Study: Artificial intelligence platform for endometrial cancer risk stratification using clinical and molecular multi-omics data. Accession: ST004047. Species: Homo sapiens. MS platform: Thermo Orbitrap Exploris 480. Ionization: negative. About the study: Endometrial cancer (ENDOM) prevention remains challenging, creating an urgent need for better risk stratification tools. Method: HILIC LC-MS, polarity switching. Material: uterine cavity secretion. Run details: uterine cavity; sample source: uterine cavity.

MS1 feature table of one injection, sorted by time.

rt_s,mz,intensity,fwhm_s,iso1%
60,165.092,1.7e6,9,-
60,213.150,1.1e6,13,-
60,555.442,9.8e5,9,43
60,234.077,6.5e5,11,-
60,204.034,4.6e5,18,-
60,290.104,3.7e5,5,-
60,459.141,3.6e5,5,-
60,197.118,2.9e5,13,-
61,429.301,3.3e6,9,28
61,176.014,2.0e6,13,-
61,119.017,1.4e6,20,-
61,427.300,9.5e5,13,-
61,535.401,9.0e5,7,-
61,144.046,7.0e5,27,-
61,300.091,6.2e5,7,-
61,504.273,5.5e5,4,-
61,97.041,5.0e5,27,-
61,232.925,4.0e5,7,-
61,522.425,3.9e5,6,-
61,247.039,3.0e5,19,-
62,296.082,7.2e5,8,-
62,254.623,5.2e5,9,-
62,356.103,4.2e5,6,-
62,256.192,3.8e5,9,-
62,288.778,8.9e5,34,-
62,156.991,4.4e5,32,-
62,156.103,3.8e5,21,-
62,137.987,2.7e5,7,-
63,132.082,9.8e5,7,-
63,427.216,6.2e5,13,-
63,197.079,6.1e5,7,-
63,130.015,5.8e5,22,-
63,399.185,5.7e5,17,-
63,204.124,4.0e5,11,-
63,393.300,3.0e5,5,-
63,111.020,1.7e6,2,-
63,125.036,9.5e5,12,-
63,201.979,8.6e5,13,-
63,223.028,8.0e5,6,-
63,480.274,7.7e5,7,38
63,199.134,5.4e5,15,-
63,112.040,4.5e5,23,-
63,95.976,4.0e5,11,-
63,371.273,3.9e5,4,-
63,196.994,3.8e5,8,-
63,134.981,2.7e5,4,-
64,223.082,1.2e6,7,-
64,116.080,6.4e5,18,-
64,238.072,3.2e5,13,-
64,244.083,2.8e5,5,-
65,178.051,2.9e6,19,-
65,163.061,2.5e6,6,-
65,467.314,8.8e5,18,50
65,218.031,5.9e5,11,-
65,127.999,8.8e5,11,-
65,137.005,5.7e5,13,-
65,151.051,5.3e5,13,-
65,330.194,4.5e5,18,-
65,131.035,3.7e5,3,-
65,205.073,3.2e5,5,-
65,220.061,3.1e5,19,-
65,127.040,3.1e5,4,-
65,389.270,3.0e5,11,-
65,138.020,2.7e5,8,-
66,299.007,7.0e5,7,-
66,113.036,5.6e5,18,-
66,248.973,3.8e5,70,-
66,256.997,3.1e5,23,-
66,483.288,3.0e5,7,-
66,111.009,2.5e5,5,-
67,170.997,2.6e6,8,-
67,121.972,2.1e6,70,-
67,99.926,8.9e5,56,-
67,138.971,8.2e5,62,-
67,153.982,6.6e5,66,-
67,290.775,3.2e5,11,-
67,270.226,3.1e5,7,-
67,305.984,2.9e5,7,-
67,357.258,2.6e6,12,19
67,205.029,1.7e6,19,-
67,114.934,1.6e6,48,-
67,137.007,1.2e6,11,-
67,209.155,1.1e6,14,-
67,118.927,9.7e5,36,-
67,262.944,7.8e5,9,-
67,245.021,7.8e5,12,-
67,247.996,7.3e5,16,-
67,409.273,7.2e5,20,-
67,194.049,6.5e5,19,-
67,393.016,6.1e5,7,-
67,120.975,3.4e5,4,-
67,114.936,3.3e5,21,-
67,165.982,3.1e5,19,-
67,139.007,2.9e5,16,-
68,164.015,6.4e5,11,-
68,247.009,3.5e5,5,-
68,205.035,2.9e5,9,-
68,186.006,2.7e5,7,-
68,216.034,2.5e5,7,-
69,270.208,1.8e6,5,-
